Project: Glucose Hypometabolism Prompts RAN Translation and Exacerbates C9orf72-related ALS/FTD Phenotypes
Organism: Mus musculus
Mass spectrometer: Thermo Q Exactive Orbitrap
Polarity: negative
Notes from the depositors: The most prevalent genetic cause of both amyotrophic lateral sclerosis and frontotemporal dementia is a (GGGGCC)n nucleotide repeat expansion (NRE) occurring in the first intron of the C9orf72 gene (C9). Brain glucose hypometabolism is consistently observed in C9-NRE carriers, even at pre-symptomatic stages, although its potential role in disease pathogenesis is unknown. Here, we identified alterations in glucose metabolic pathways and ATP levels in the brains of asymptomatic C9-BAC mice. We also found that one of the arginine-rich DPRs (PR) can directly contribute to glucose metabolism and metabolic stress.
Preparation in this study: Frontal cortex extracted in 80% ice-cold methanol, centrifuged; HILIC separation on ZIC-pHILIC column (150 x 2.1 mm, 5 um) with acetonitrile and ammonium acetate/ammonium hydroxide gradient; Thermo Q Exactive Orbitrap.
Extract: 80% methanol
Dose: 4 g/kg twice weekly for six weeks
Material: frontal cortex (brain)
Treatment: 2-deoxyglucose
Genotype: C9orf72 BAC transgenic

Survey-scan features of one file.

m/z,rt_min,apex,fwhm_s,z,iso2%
158.119,6.76,2.1e5,11,-,-
240.064,6.76,8.1e4,14,-,-
262.130,6.76,7.3e4,14,1,-
373.195,6.76,5.1e4,11,-,-
222.077,6.76,3.9e4,14,-,-
218.140,6.76,3.7e4,11,-,-
377.106,6.76,2.9e4,9,-,-
264.108,6.78,1.2e5,11,-,-
267.082,6.78,5.1e4,10,-,-
132.061,6.78,4.9e4,12,-,-
466.227,6.78,3.6e4,9,-,-
345.114,6.78,3.4e4,12,-,-
242.061,6.78,3.2e4,11,-,-
295.063,6.78,2.8e4,12,-,-
149.945,6.78,2.6e4,26,-,-
163.018,6.80,1.2e5,21,-,-
212.090,6.80,5.1e4,11,-,-
204.087,6.80,4.2e4,12,-,-
200.002,6.80,3.7e4,14,-,-
285.093,6.80,3.4e4,11,-,-
441.223,6.80,2.9e4,21,-,-
226.075,6.80,2.8e4,10,-,-
367.115,6.80,2.7e4,10,-,-
119.031,6.82,4.1e4,39,-,-
121.031,6.84,1.7e5,172,-,-
130.082,6.86,6.2e4,12,-,-
125.900,6.86,3.7e4,14,-,-
119.001,6.86,2.6e4,32,-,-
147.947,6.88,5.2e4,33,-,-
128.072,6.88,2.6e4,36,-,-
155.046,6.90,2.7e5,18,-,-
336.110,6.90,1.3e5,9,-,-
191.029,6.90,6.2e4,15,-,-
143.046,6.90,6.0e4,19,-,-
325.107,6.90,5.9e4,18,-,-
381.061,6.92,1.9e5,9,1,-
315.073,6.92,1.3e5,7,-,-
226.012,6.92,1.1e5,29,-,-
253.031,6.92,5.8e4,21,-,-
293.122,6.92,4.7e4,25,-,-
235.954,6.92,4.5e4,11,-,-
362.999,6.92,3.8e4,9,-,-
507.066,6.92,3.5e4,12,-,-
306.065,6.94,1.4e5,12,-,-
363.051,6.94,1.1e5,11,1,-
194.906,6.94,1.0e5,15,-,-
324.039,6.94,5.9e4,9,-,-
296.096,6.94,5.7e4,11,-,-
303.003,6.94,5.5e4,6,-,-
215.104,6.94,5.2e4,11,-,-
306.029,6.94,4.0e4,6,-,-
271.074,6.94,3.7e4,11,-,-
188.002,6.96,2.7e5,12,-,-
176.093,6.96,1.6e5,10,-,-
457.115,6.96,8.4e4,8,-,-
175.061,6.96,5.5e4,32,-,-
88.012,6.96,5.3e4,16,-,-
151.007,6.96,4.8e4,11,-,-
408.145,6.96,4.3e4,6,-,-
208.029,6.96,4.0e4,11,-,-
219.087,6.96,2.7e4,9,-,-
237.055,6.96,2.6e4,16,-,-
330.069,6.98,3.5e5,10,1,-
281.099,6.98,2.1e5,8,-,-
422.201,6.98,2.1e5,7,1,-
170.997,6.98,1.1e5,92,-,-
379.057,6.98,9.8e4,8,-,-
803.235,6.98,9.5e4,7,1,-
825.217,6.98,7.7e4,10,-,-
231.135,6.98,6.0e4,12,-,-
392.069,6.98,4.9e4,6,-,-
184.061,6.98,4.3e4,74,-,-
284.992,6.98,3.7e4,6,-,-
557.136,7.00,3.7e5,12,1,-
501.181,7.00,7.9e4,16,-,-
452.211,7.00,6.2e4,7,-,-
689.201,7.00,5.8e4,7,-,-
573.110,7.00,5.3e4,11,-,-
264.077,7.00,4.8e4,6,-,-
256.077,7.00,4.5e4,7,-,-
441.090,7.00,4.4e4,8,-,-
579.118,7.00,4.1e4,10,-,-
221.025,7.00,3.3e4,87,-,-
186.077,7.00,2.9e4,46,-,-
269.078,7.02,3.4e5,17,1,-
667.219,7.02,2.8e5,8,1,-
321.099,7.02,1.9e5,8,-,-
267.061,7.02,1.7e5,13,-,-
116.929,7.02,1.5e5,17,-,-
254.080,7.02,1.4e5,10,-,-
425.063,7.02,1.3e5,16,-,-
409.146,7.02,8.8e4,10,-,-
181.051,7.02,7.9e4,12,-,-
400.054,7.02,6.2e4,8,-,-
243.040,7.02,5.8e4,10,-,-
481.141,7.02,4.8e4,11,-,-
185.012,7.02,4.6e4,8,-,-
633.122,7.02,4.2e4,14,-,-
215.067,7.02,3.6e4,11,-,-
409.085,7.02,3.1e4,8,-,-
179.046,7.02,2.8e4,55,-,-
163.004,7.02,2.8e4,90,-,-
467.086,7.02,2.7e4,8,-,-
494.170,7.04,2.3e5,6,1,-
173.046,7.04,1.4e5,23,-,-
543.140,7.04,1.2e5,8,-,-
445.199,7.04,9.4e4,6,-,-
493.173,7.04,7.3e4,6,-,-
267.054,7.04,6.5e4,8,-,-
847.198,7.04,6.4e4,11,-,-
478.161,7.04,4.9e4,11,-,-
508.166,7.04,4.2e4,5,-,-
531.203,7.04,3.2e4,7,-,-
117.075,7.04,3.0e4,105,-,-
542.144,7.04,2.9e4,6,-,-
138.031,7.04,2.8e4,107,-,-
127.897,7.04,2.7e4,27,-,-
268.070,7.06,3.2e5,13,-,-
148.073,7.06,3.0e5,5,-,-
321.081,7.06,2.1e5,10,-,-
281.114,7.06,2.1e5,11,1,-
421.120,7.06,8.2e4,10,-,-
413.179,7.06,6.4e4,10,-,-
425.112,7.06,5.8e4,8,-,-
173.093,7.06,5.7e4,12,-,-
300.106,7.06,5.6e4,11,-,-
187.061,7.06,5.3e4,37,-,-
171.020,7.06,5.2e4,33,-,-
203.056,7.06,4.9e4,14,-,-
111.975,7.06,4.8e4,11,-,-
449.025,7.06,4.6e4,11,-,-
240.970,7.06,4.4e4,157,-,-
149.024,7.06,3.9e4,110,-,-
146.082,7.08,3.0e5,10,-,-
219.101,7.08,1.8e5,10,-,-
289.055,7.08,1.6e5,12,-,-
253.131,7.08,9.6e4,11,-,-
639.139,7.08,8.7e4,14,-,-
243.135,7.08,8.4e4,7,-,-
365.050,7.08,8.3e4,17,-,-
351.056,7.08,8.3e4,10,-,-
243.103,7.08,7.4e4,11,-,-
167.002,7.08,5.9e4,15,-,-
191.046,7.08,5.8e4,8,-,-
279.096,7.08,4.5e4,13,-,-
92.975,7.08,4.1e4,8,-,-
102.028,7.08,3.7e4,106,-,-
227.093,7.08,3.3e4,14,-,-
244.100,7.10,2.9e5,11,1,-
133.050,7.10,1.3e5,24,-,-
431.079,7.10,1.1e5,19,-,-
191.107,7.10,7.2e4,11,-,-
122.022,7.10,5.5e4,18,-,-
293.070,7.10,4.9e4,12,-,-
167.046,7.10,4.1e4,22,-,-
513.082,7.10,4.0e4,6,-,-
202.072,7.10,3.8e4,43,-,-
160.007,7.10,3.7e4,12,-,-
172.062,7.10,3.4e4,33,-,-
191.090,7.12,3.0e5,12,-,-
102.056,7.12,1.8e5,175,-,-
191.065,7.12,1.5e5,16,-,-
131.052,7.12,1.5e5,7,-,-
124.004,7.12,8.8e4,38,-,-
218.016,7.12,8.7e4,12,-,-
131.064,7.12,7.2e4,12,-,-
72.022,7.12,6.4e4,10,-,-
191.048,7.12,5.5e4,8,-,-
141.030,7.12,5.3e4,33,-,-
266.956,7.12,4.7e4,13,-,-
131.048,7.12,3.4e4,7,-,-
168.041,7.12,3.4e4,11,-,-
262.152,7.14,3.0e5,10,1,-
190.718,7.14,8.0e4,13,-,-
191.443,7.14,6.6e4,11,-,-
138.987,7.14,6.3e4,18,-,-
151.026,7.14,5.9e4,16,-,-
191.364,7.14,4.1e4,7,-,-
192.958,7.14,4.0e4,50,-,-
229.025,7.14,3.1e4,10,-,-
175.047,7.16,1.4e5,12,-,-
105.019,7.16,1.3e5,74,-,-
127.004,7.16,7.4e4,52,-,-
221.067,7.16,7.1e4,45,-,-
304.137,7.16,6.4e4,11,-,-
168.031,7.16,5.4e4,10,-,-
153.019,7.16,5.1e4,44,-,-
155.006,7.16,3.7e4,12,-,-
188.093,7.16,3.7e4,16,-,-
325.122,7.16,3.1e4,6,-,-
177.063,7.18,3.4e5,11,-,-
111.009,7.18,3.1e5,12,-,-
169.098,7.18,2.3e5,18,-,-
263.122,7.18,1.5e5,16,-,-
276.102,7.18,5.1e4,8,-,-
180.066,7.18,4.5e4,13,-,-
191.147,7.20,3.6e5,12,-,-
112.999,7.20,2.9e5,486,-,-
301.163,7.20,1.3e5,11,-,-
110.958,7.20,1.1e5,14,-,-
429.604,7.20,1.1e5,8,-,-
131.097,7.20,9.2e4,8,-,-
193.057,7.20,7.9e4,16,-,-
124.007,7.20,7.3e4,16,-,-
261.084,7.20,7.1e4,8,-,-
221.030,7.20,7.0e4,13,-,-
100.986,7.20,6.7e4,12,-,-
305.023,7.20,5.9e4,28,-,-
119.046,7.20,5.8e4,12,-,-
202.026,7.20,5.6e4,45,-,-
220.996,7.20,5.3e4,51,-,-
263.012,7.20,5.2e4,10,-,-
283.028,7.20,5.0e4,34,-,-
174.077,7.20,4.1e4,8,-,-
172.073,7.20,3.6e4,12,-,-
199.988,7.20,3.4e4,11,-,-
369.189,7.20,3.3e4,18,-,-
305.074,7.22,2.3e5,15,-,-
147.066,7.22,1.4e5,12,-,-
201.088,7.22,1.2e5,11,-,-
144.030,7.22,1.0e5,61,-,-
188.056,7.22,8.4e4,13,-,-
166.054,7.22,7.9e4,37,-,-
139.007,7.22,7.9e4,15,-,-
225.088,7.22,5.1e4,12,-,-
142.996,7.22,4.8e4,16,-,-
185.045,7.22,4.7e4,28,-,-
260.100,7.22,4.1e4,13,-,-
426.162,7.22,4.0e4,13,-,-
229.014,7.22,3.8e4,14,-,-
155.007,7.22,3.5e4,8,-,-
213.060,7.22,3.5e4,11,-,-
198.954,7.22,3.1e4,17,-,-
193.032,7.22,3.1e4,10,-,-
201.076,7.22,2.8e4,21,-,-
178.051,7.22,2.7e4,33,-,-
233.103,7.22,2.6e4,40,-,-
253.019,7.24,2.3e5,11,-,-
142.020,7.24,1.9e5,237,-,-
429.149,7.24,1.4e5,12,-,-
124.002,7.24,1.2e5,19,-,-
153.028,7.24,9.7e4,17,-,-
407.175,7.24,7.7e4,11,-,-
543.203,7.24,7.1e4,18,-,-
252.023,7.24,5.8e4,10,-,-
118.023,7.24,4.3e4,53,-,-
326.081,7.24,3.5e4,10,-,-
363.572,7.24,3.3e4,8,-,-
120.996,7.24,3.2e4,10,-,-
125.044,7.24,2.9e4,92,-,-
154.062,7.24,2.7e4,17,-,-
88.040,7.26,2.0e5,38,-,-
194.053,7.26,2.0e5,23,-,-
334.078,7.26,1.9e5,11,1,-
294.993,7.26,1.4e5,16,-,-
223.020,7.26,1.2e5,33,-,-
181.009,7.26,8.7e4,18,-,-
203.023,7.26,6.6e4,66,-,-
728.152,7.26,6.4e4,12,-,-
106.981,7.26,6.3e4,11,-,-
244.130,7.26,6.1e4,11,-,-
205.065,7.26,5.4e4,11,-,-
123.056,7.26,5.4e4,42,-,-
235.042,7.26,5.0e4,11,-,-
164.035,7.26,5.0e4,55,-,-
158.046,7.26,4.4e4,52,-,-
133.014,7.26,3.9e4,36,-,-
128.030,7.26,3.8e4,18,-,-
262.116,7.26,3.6e4,6,-,-
246.981,7.26,3.5e4,15,-,-
185.057,7.26,3.3e4,51,-,-
267.035,7.26,3.0e4,5,-,-
235.031,7.26,2.8e4,17,-,-
153.039,7.26,2.6e4,7,-,-
85.029,7.28,2.8e5,37,-,-
352.088,7.28,2.4e5,10,1,-
145.014,7.28,2.1e5,38,-,-
322.137,7.28,1.3e5,9,-,-
83.014,7.28,6.3e4,38,-,-
116.972,7.28,5.6e4,32,-,-
112.015,7.28,4.4e4,15,-,-
104.035,7.28,4.4e4,42,-,-
215.082,7.28,4.4e4,9,-,-
351.104,7.28,4.3e4,10,-,-
380.178,7.28,4.1e4,10,-,-
173.057,7.28,3.9e4,38,-,-
112.012,7.28,3.9e4,36,-,-
293.997,7.28,3.6e4,14,-,-
196.061,7.28,2.8e4,15,-,-
145.051,7.30,2.2e5,32,-,-
149.045,7.30,1.3e5,23,-,-
209.067,7.30,7.7e4,19,-,-
161.009,7.30,5.7e4,43,-,-
125.900,7.30,5.3e4,29,-,-
349.058,7.30,4.9e4,9,-,-
119.030,7.30,4.3e4,20,-,-
132.030,7.30,4.0e4,123,-,-
321.063,7.30,4.0e4,7,-,-
102.028,7.30,3.1e4,33,-,-
222.086,7.30,2.7e4,9,-,-
161.068,7.32,1.6e5,11,-,-
181.072,7.32,1.1e5,11,-,-
148.007,7.32,1.0e5,12,-,-
127.004,7.32,7.3e4,10,-,-
121.051,7.32,5.7e4,11,-,-
137.987,7.32,5.7e4,117,-,-
130.014,7.32,4.3e4,41,-,-
251.041,7.32,4.1e4,35,-,-
148.033,7.32,3.8e4,49,-,-
347.026,7.34,3.4e5,29,1,-
224.064,7.34,2.0e5,9,-,-
169.062,7.34,1.3e5,12,-,-
164.986,7.34,8.6e4,11,-,-
216.088,7.34,8.6e4,11,-,-
293.122,7.34,4.8e4,18,-,-
204.093,7.34,3.7e4,10,-,-
436.191,7.34,2.8e4,10,-,-
143.057,7.36,3.3e5,16,-,-
226.012,7.36,2.6e5,29,-,-
365.036,7.36,2.2e5,27,1,-
190.072,7.36,1.8e5,10,-,-
299.006,7.36,1.6e5,33,-,-
364.052,7.36,1.1e5,30,-,-
365.156,7.36,4.0e4,19,-,-
187.072,7.36,3.0e4,22,-,-
215.090,7.38,2.8e5,16,1,-
122.025,7.38,1.8e5,39,-,-
250.057,7.38,5.7e4,37,-,-
499.150,7.38,4.6e4,16,-,-
215.019,7.38,4.4e4,14,-,-
118.015,7.38,3.4e4,32,-,-
417.146,7.40,1.7e5,15,1,-
245.029,7.40,1.4e5,11,-,-
383.047,7.40,1.2e5,24,-,-
340.034,7.40,6.5e4,12,-,-
465.133,7.40,5.9e4,12,-,-
247.027,7.40,4.0e4,9,-,-
328.093,7.40,3.9e4,9,-,-
439.128,7.40,3.4e4,9,-,-
167.017,7.40,3.1e4,10,-,-
338.118,7.42,3.0e5,12,1,-
442.147,7.42,1.8e5,10,1,-
357.125,7.42,5.4e4,14,-,-
280.103,7.42,4.6e4,10,-,-
382.063,7.42,4.0e4,26,-,-
139.999,7.42,3.8e4,27,-,-
493.133,7.42,3.7e4,12,-,-
449.138,7.42,3.1e4,11,-,-
149.945,7.42,3.0e4,35,-,-
98.967,7.45,2.7e4,33,-,-
158.989,7.45,2.6e4,39,-,-
358.045,7.47,1.7e5,13,1,-
273.997,7.47,1.5e5,13,-,-
220.083,7.47,1.1e5,24,-,-
479.211,7.47,9.6e4,13,1,-
228.009,7.47,7.7e4,30,-,-
275.994,7.47,5.3e4,13,-,-
383.120,7.47,4.1e4,13,-,-
255.012,7.47,2.6e4,19,-,-
304.044,7.49,2.8e5,10,1,29
306.059,7.49,7.3e4,11,-,-
285.086,7.49,4.9e4,11,-,-
457.180,7.49,4.4e4,9,-,-
387.108,7.49,3.4e4,8,-,-
110.036,7.49,2.7e4,35,-,-
302.099,7.51,1.9e5,13,1,-
283.078,7.51,1.1e5,20,-,-
258.916,7.51,4.8e4,11,-,-
132.982,7.51,4.8e4,21,-,-
381.009,7.51,4.5e4,30,-,-
258.056,7.51,3.4e4,19,-,-
310.119,7.51,2.9e4,8,-,-
142.051,7.53,2.5e5,19,-,-
256.919,7.53,1.3e5,13,-,-
256.059,7.53,1.1e5,18,-,-
135.045,7.53,7.9e4,105,-,-
249.038,7.53,5.9e4,8,-,-
163.061,7.53,5.2e4,31,-,-
206.049,7.53,3.6e4,10,-,-
223.082,7.55,3.0e5,15,1,-
424.173,7.55,1.3e5,10,-,-
280.109,7.55,9.6e4,10,-,-
365.089,7.55,6.3e4,14,-,-
369.134,7.55,5.3e4,10,-,-
125.900,7.55,4.9e4,14,-,-
313.115,7.55,4.8e4,13,-,-
339.147,7.55,4.1e4,11,-,-
119.038,7.55,3.4e4,41,-,-
373.078,7.57,2.2e5,14,1,-
225.098,7.57,1.6e5,11,-,-
201.054,7.57,1.2e5,10,-,-
355.067,7.57,1.0e5,11,-,-
230.047,7.57,7.7e4,9,-,-
314.128,7.57,5.7e4,9,-,-
194.906,7.57,5.5e4,25,-,-
322.009,7.57,5.3e4,9,-,-
206.013,7.57,4.9e4,11,-,-
100.040,7.57,4.8e4,40,-,-
163.040,7.57,4.3e4,38,-,-
210.932,7.57,2.5e4,14,-,-
